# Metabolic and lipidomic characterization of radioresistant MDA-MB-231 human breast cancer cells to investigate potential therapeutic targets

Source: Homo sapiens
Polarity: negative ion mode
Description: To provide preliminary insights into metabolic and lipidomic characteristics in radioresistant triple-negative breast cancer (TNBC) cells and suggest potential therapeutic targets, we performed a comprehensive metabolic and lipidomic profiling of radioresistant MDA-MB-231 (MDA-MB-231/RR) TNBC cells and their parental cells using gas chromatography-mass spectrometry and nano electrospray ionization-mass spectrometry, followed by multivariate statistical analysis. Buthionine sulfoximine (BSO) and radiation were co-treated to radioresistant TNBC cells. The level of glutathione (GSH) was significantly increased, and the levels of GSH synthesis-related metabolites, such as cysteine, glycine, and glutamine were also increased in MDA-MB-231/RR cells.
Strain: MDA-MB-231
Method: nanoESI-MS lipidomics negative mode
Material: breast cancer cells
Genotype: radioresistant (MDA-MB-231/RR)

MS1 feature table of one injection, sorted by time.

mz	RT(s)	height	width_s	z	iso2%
774.5	18	3.7e3	7	-	-
834.2	18	3.1e3	4	-	-
1090.6	18	2.9e3	6	-	-
1080.6	18	2.8e3	1	-	-
819.5	18	4.4e3	6	-	-
567.2	18	5.7e3	5	-	-
552.1	18	3.9e3	8	-	-
639.9	18	3.7e3	4	-	-
534.3	18	3.7e3	3	-	-
817.9	18	3.4e3	1	-	-
666.2	18	3.4e3	6	-	-
742.6	18	3.3e3	4	-	-
1086.8	18	2.7e3	4	-	-
588.1	18	6.6e3	7	-	-
616.3	18	4.6e3	1	-	-
776.6	18	3.6e3	5	1	-
773.5	18	3.5e3	7	-	-
861.5	18	3.2e3	5	-	-
1086.7	18	2.8e3	8	-	-
1063.4	18	2.7e3	10	-	-
640.8	18	2.7e3	12	-	-
751.5	18	2.6e3	5	-	-
639.3	18	2.5e3	2	-	-
816.6	18	2.5e3	3	-	-
809.0	18	5.2e3	2	-	-
718.7	18	4.5e3	2	-	-
1014.6	18	4.1e3	8	-	-
567.5	18	3.5e3	1	-	-
762.6	18	3.2e3	3	-	-
510.6	18	3.0e3	3	-	-
605.0	18	2.8e3	4	-	-
872.7	18	2.7e3	1	-	-
1036.6	18	2.6e3	4	-	-
593.2	18	3.8e3	5	-	-
1043.6	18	3.1e3	3	-	-
667.2	18	3.0e3	4	-	-
1041.3	18	2.8e3	5	-	-
635.0	18	2.6e3	7	-	-
1013.6	18	2.5e3	3	-	-
742.5	18	2.5e3	4	-	-
607.8	19	6.1e3	2	-	-
835.7	19	4.9e3	4	-	-
759.6	19	4.3e3	1	-	-
507.1	19	2.9e3	7	-	-
633.3	19	2.8e3	2	-	-
811.3	19	2.6e3	2	-	-
571.2	19	2.5e3	3	-	-
790.4	19	5.2e3	4	-	-
863.6	19	4.4e3	8	1	-
1068.5	19	3.8e3	4	-	-
1040.6	19	3.8e3	8	-	-
804.4	19	3.1e3	2	-	-
760.9	19	5.7e3	3	-	-
568.1	19	5.2e3	11	-	-
632.1	19	4.2e3	4	-	-
776.5	19	3.6e3	11	-	-
557.4	19	3.2e3	1	-	-
533.7	19	3.0e3	4	-	-
767.6	19	2.6e3	2	-	-
612.3	19	6.4e3	13	-	-
833.7	19	3.8e3	4	-	-
1087.3	19	3.7e3	6	-	-
1042.5	19	3.5e3	9	-	-
831.6	19	3.4e3	2	-	-
637.0	19	3.2e3	2	-	-
599.3	19	3.0e3	8	-	-
623.8	19	2.8e3	6	-	-
1046.6	19	2.6e3	2	1	-
761.5	19	6.3e3	8	-	-
589.5	19	3.9e3	2	-	-
581.1	19	3.1e3	1	-	-
759.7	19	6.6e3	4	-	-
818.5	19	6.0e3	1	-	-
560.1	19	5.7e3	19	-	-
557.0	19	5.3e3	13	-	-
592.1	19	5.1e3	6	-	-
764.5	19	4.0e3	3	-	-
864.3	19	2.7e3	3	-	-
718.6	19	6.7e3	5	-	-
576.4	19	4.0e3	4	-	-
888.5	19	3.4e3	2	-	-
556.1	19	3.4e3	2	-	-
626.2	19	2.9e3	5	-	-
614.0	19	6.1e3	9	-	-
1040.4	19	4.6e3	6	-	-
589.2	19	4.2e3	7	-	-
575.7	19	3.4e3	6	-	-
832.6	19	3.2e3	2	-	-
666.2	19	3.0e3	4	-	-
634.2	19	3.0e3	2	-	-
512.4	19	2.9e3	4	-	-
523.1	19	2.5e3	12	-	-
511.0	20	5.3e3	10	-	-
595.2	20	4.7e3	4	-	-
556.5	20	4.1e3	3	-	-
805.7	20	3.9e3	3	-	-
721.5	20	3.5e3	6	-	-
624.3	20	3.1e3	7	-	-
783.3	20	3.0e3	4	-	-
642.3	20	2.8e3	4	-	-
1092.6	20	2.6e3	3	-	-
633.6	20	2.4e3	2	-	-
883.6	20	3.4e3	8	-	-
888.5	20	2.9e3	4	-	-
618.2	20	2.8e3	6	-	-
745.8	20	2.7e3	1	-	-
1112.3	20	2.6e3	2	-	-
568.3	20	5.4e3	4	-	-
790.7	20	4.3e3	1	-	-
615.4	20	3.9e3	5	-	-
617.9	20	3.9e3	8	-	-
508.8	20	3.8e3	1	-	-
540.1	20	3.8e3	8	-	-
1064.4	20	3.6e3	13	-	-
549.1	20	3.5e3	12	-	-
617.4	20	2.9e3	6	-	-
746.5	20	2.8e3	6	-	-
1068.9	20	2.4e3	1	-	-
550.0	20	5.1e3	6	-	-
615.0	20	4.2e3	5	-	-
549.0	20	3.7e3	8	-	-
1087.3	20	3.1e3	14	-	-
512.1	20	2.7e3	13	-	-
569.0	20	2.6e3	6	-	-
820.3	20	2.6e3	3	-	-
716.6	20	2.5e3	2	-	-
785.1	20	6.3e3	4	-	-
721.5	20	3.2e3	2	-	-
1039.1	20	3.1e3	15	-	-
1088.8	20	3.0e3	4	1	-
776.7	20	2.9e3	5	-	-
863.4	20	4.1e3	2	-	-
617.1	20	4.0e3	8	-	-
757.8	20	3.8e3	4	-	-
1065.7	20	3.7e3	4	-	-
844.6	20	2.6e3	3	-	-
604.5	20	2.6e3	13	-	-
750.5	20	5.0e3	7	-	-
552.1	20	3.9e3	7	-	-
805.3	20	3.5e3	2	-	-
591.2	20	4.9e3	6	-	-
831.3	20	3.1e3	6	-	-
1039.7	20	2.9e3	5	-	-
1030.7	20	2.9e3	5	-	-
644.2	20	2.4e3	5	-	-
596.6	21	3.6e3	1	-	-
1069.1	21	2.7e3	9	-	-
1068.8	21	2.6e3	6	-	-
629.9	21	2.6e3	8	-	-
509.1	21	5.8e3	5	-	-
1039.2	21	3.4e3	11	-	-
816.4	21	2.9e3	8	1	-
1089.0	21	2.6e3	3	-	-
592.2	21	5.8e3	4	-	-
790.4	21	5.6e3	4	1	-
534.4	21	5.5e3	2	-	-
556.9	21	5.4e3	9	-	-
632.3	21	5.0e3	13	-	-
719.6	21	4.5e3	7	-	-
508.5	21	4.4e3	1	-	-
540.3	21	3.9e3	4	-	-
552.5	21	3.2e3	2	-	-
1062.4	21	3.2e3	3	-	-
639.8	21	3.1e3	9	-	-
621.7	21	2.5e3	3	-	-
819.5	21	5.0e3	2	-	-
593.6	21	4.1e3	3	-	-
600.1	21	4.0e3	8	1	-
1011.7	21	2.9e3	1	-	-
778.6	21	2.5e3	2	-	-
612.4	21	6.1e3	4	-	-
718.6	21	6.1e3	3	-	-
556.5	21	4.7e3	2	-	-
597.4	21	4.2e3	18	-	-
775.6	21	3.8e3	5	-	-
1069.3	21	2.9e3	2	-	-
639.4	21	2.6e3	3	-	-
742.5	21	2.5e3	4	-	-
616.1	21	6.2e3	7	-	-
626.2	21	3.5e3	5	-	-
510.6	21	3.5e3	2	-	-
744.6	21	2.9e3	3	-	-
654.3	21	2.6e3	5	-	-
1085.8	21	2.5e3	3	-	-
580.0	21	4.7e3	10	-	-
598.4	21	3.7e3	6	-	-
630.5	21	3.3e3	3	-	-
745.6	21	3.2e3	9	-	-
883.5	21	2.9e3	9	-	-
484.2	21	2.7e3	8	-	-
635.7	21	2.7e3	6	-	-
607.2	22	6.0e3	3	-	-
1067.6	22	4.4e3	10	-	-
589.8	22	4.2e3	4	-	-
606.0	22	3.6e3	10	-	-
1012.5	22	3.0e3	10	-	-
569.2	22	3.0e3	11	-	-
623.9	22	2.9e3	5	-	-
620.1	22	2.5e3	10	-	-
750.6	22	4.1e3	5	-	-
864.5	22	3.9e3	3	-	-
593.2	22	3.8e3	6	-	-
1041.5	22	3.5e3	6	-	-
1039.7	22	3.3e3	11	-	-
634.3	22	3.1e3	16	-	-
838.5	22	3.0e3	3	-	-
633.3	22	3.0e3	1	-	-
548.2	22	2.7e3	9	-	-
570.3	22	2.6e3	5	-	-
886.6	22	6.6e3	4	-	-
606.6	22	6.1e3	2	-	-
861.6	22	4.2e3	6	1	-
762.3	22	3.6e3	5	1	-
618.0	22	2.8e3	9	-	-
866.4	22	2.6e3	6	-	-
601.3	22	2.5e3	1	-	-
509.2	22	5.8e3	6	-	-
758.2	22	4.9e3	2	-	-
1040.6	22	4.3e3	7	-	-
635.0	22	3.3e3	5	-	-
1068.3	22	3.3e3	3	-	-
720.5	22	2.6e3	7	-	-
1066.5	22	4.1e3	15	-	-
558.2	22	4.1e3	1	-	-
595.6	22	3.5e3	5	-	-
810.8	22	2.9e3	2	-	-
764.4	22	2.7e3	2	-	-
592.1	22	5.2e3	2	-	-
607.8	22	5.0e3	2	-	-
774.5	22	4.9e3	6	-	-
749.4	22	4.4e3	4	-	-
615.8	22	4.3e3	1	-	-
614.4	22	3.8e3	3	-	-
721.6	22	3.8e3	3	-	-
804.5	22	3.3e3	6	-	-
642.1	22	3.0e3	10	-	-
1034.6	22	2.9e3	1	-	-
744.6	22	2.7e3	4	-	-
576.0	22	5.1e3	3	-	-
550.1	22	4.8e3	7	-	-
766.5	22	4.2e3	5	-	-
581.3	22	4.1e3	11	-	-
1038.2	22	3.0e3	3	-	-
1088.1	22	3.0e3	7	1	-
638.1	22	2.8e3	3	-	-
1061.7	22	2.7e3	2	-	-
1087.7	22	2.6e3	4	-	-
625.2	22	2.6e3	7	-	-
765.5	22	2.5e3	6	-	-
789.6	23	6.9e3	3	-	-
615.9	23	5.5e3	6	1	-
614.1	23	4.8e3	6	-	-
774.5	23	3.8e3	5	-	-
792.4	23	3.6e3	9	-	-
598.0	23	3.1e3	1	-	-
810.2	23	3.1e3	2	-	-
835.2	23	2.9e3	3	-	-
539.5	23	4.4e3	1	-	-
596.1	23	6.6e3	10	-	-
538.6	23	5.4e3	4	-	-
595.7	23	3.0e3	2	-	-
1062.6	23	3.0e3	9	-	-
1059.0	23	2.7e3	2	-	-
1014.4	23	2.7e3	7	-	-
845.5	23	2.5e3	2	-	-
806.0	23	5.0e3	5	-	-
551.1	23	4.2e3	9	-	-
589.8	23	3.9e3	1	-	-
716.5	23	2.9e3	5	-	-
1060.3	23	2.9e3	4	-	-
636.0	23	2.8e3	12	-	-
539.1	23	6.2e3	6	-	-
590.1	23	5.5e3	6	-	-
592.0	23	5.2e3	5	-	-
790.6	23	4.4e3	1	-	-
1041.7	23	3.4e3	5	-	-
1012.3	23	2.9e3	2	1	-
863.2	23	2.9e3	1	-	-
1069.3	23	2.6e3	9	1	-
887.6	23	6.5e3	3	1	-
630.7	23	4.4e3	6	-	-
567.8	23	4.3e3	4	-	-
633.0	23	3.9e3	4	-	-
810.0	23	3.9e3	7	-	-
1067.6	23	3.5e3	10	-	-
773.6	23	3.2e3	4	-	-
718.6	23	6.2e3	5	-	-
576.0	23	4.9e3	4	-	-
693.6	23	3.4e3	13	-	-
746.4	23	2.8e3	5	-	-
1013.7	23	2.8e3	10	-	-
804.7	23	2.7e3	5	-	-
1058.2	23	2.5e3	1	-	-
627.3	23	2.4e3	2	-	-
1062.7	23	3.1e3	10	-	-
533.4	23	2.6e3	2	-	-
830.6	23	2.5e3	6	-	-
784.1	24	4.6e3	13	-	-
1068.6	24	4.4e3	3	1	-
722.6	24	4.4e3	3	-	-
809.4	24	4.1e3	5	-	-
766.5	24	4.1e3	11	1	-
598.3	24	3.6e3	5	-	-
510.6	24	3.5e3	3	-	-
591.6	24	3.3e3	4	-	-
844.4	24	3.1e3	13	1	-
722.3	24	2.9e3	2	-	-
1038.2	24	2.8e3	6	-	-
507.0	24	2.7e3	5	-	-
632.5	24	5.0e3	20	-	-
750.7	24	4.3e3	1	-	-
831.5	24	3.8e3	3	-	-
640.1	24	3.2e3	8	-	-
622.1	24	2.7e3	8	-	-
835.5	24	5.4e3	8	-	-
596.4	24	4.8e3	1	-	-
508.3	24	2.9e3	6	-	-
764.4	24	2.7e3	9	-	-
567.2	24	5.8e3	9	-	-
718.7	24	5.6e3	1	-	-
613.2	24	5.2e3	9	-	-
819.4	24	3.9e3	7	1	-
833.7	24	3.3e3	4	-	-
1068.4	24	3.3e3	5	-	-
1037.5	24	3.0e3	2	-	-
1062.1	24	2.6e3	8	-	-
1013.1	24	2.5e3	2	-	-
537.9	24	5.6e3	6	-	-
834.5	24	4.7e3	13	-	-
628.1	24	2.8e3	6	-	-
1012.8	24	2.7e3	1	-	-
816.4	24	2.6e3	4	1	-
751.5	24	2.5e3	3	-	-
593.7	24	6.5e3	1	-	-
595.2	24	5.1e3	6	-	-
551.3	24	4.6e3	3	-	-
581.3	24	4.1e3	3	-	-
809.8	24	3.7e3	5	-	-
624.1	24	2.5e3	14	-	-
639.2	24	2.4e3	6	-	-
609.7	24	6.3e3	5	-	-
666.3	24	3.3e3	5	-	-
744.6	24	3.0e3	3	-	-
749.8	24	2.7e3	3	-	-
1061.8	24	2.6e3	12	-	-
582.2	24	6.4e3	5	-	-
606.4	24	5.2e3	7	-	-
591.1	24	4.5e3	8	-	-
864.7	24	4.5e3	3	-	-
534.1	24	4.2e3	5	-	-
1042.0	24	2.8e3	3	-	-
812.5	24	2.8e3	9	-	-
772.6	24	2.7e3	4	-	-
1034.3	24	2.5e3	3	-	-
565.7	25	6.8e3	2	-	-
718.4	25	5.1e3	1	-	-
863.6	25	4.9e3	5	-	-
576.1	25	4.8e3	9	-	-
863.8	25	4.0e3	1	-	-
593.0	25	3.7e3	8	-	-
550.6	25	2.9e3	4	-	-
588.1	25	5.4e3	6	-	-
617.0	25	4.1e3	4	-	-
577.6	25	3.6e3	1	-	-
1088.2	25	2.8e3	3	1	-
1014.7	25	2.5e3	4	-	-
590.1	25	5.5e3	2	-	-
887.5	25	5.3e3	3	-	-
580.2	25	4.8e3	10	-	-
1040.0	25	3.2e3	3	-	-
510.0	25	3.1e3	10	-	-
819.1	25	3.0e3	1	-	-
618.2	25	2.7e3	2	-	-
556.5	25	4.1e3	3	-	-
1061.0	25	3.3e3	5	-	-
744.6	25	2.9e3	5	-	-
759.2	25	5.4e3	9	-	-
835.5	25	5.0e3	4	-	-
640.4	25	3.0e3	4	-	-
1042.6	25	3.5e3	9	-	-
817.3	25	2.8e3	2	-	-
600.8	25	2.6e3	4	-	-
1058.5	25	2.6e3	2	-	-
818.4	25	5.7e3	5	-	-
552.2	25	4.9e3	4	1	-
577.6	25	4.6e3	5	-	-
511.4	25	3.4e3	2	-	-
557.6	25	3.1e3	1	-	-
628.3	25	2.8e3	4	-	-
721.5	25	2.7e3	4	-	-
629.3	25	2.5e3	2	-	-
791.5	25	2.5e3	8	-	-
539.1	25	6.4e3	4	-	-
593.8	25	6.1e3	3	-	-
588.8	25	4.3e3	6	-	-
540.2	25	4.0e3	6	-	-
864.6	25	3.7e3	9	1	-
721.6	25	3.0e3	3	-	-
552.4	25	3.0e3	1	-	-
512.0	25	2.9e3	7	-	-
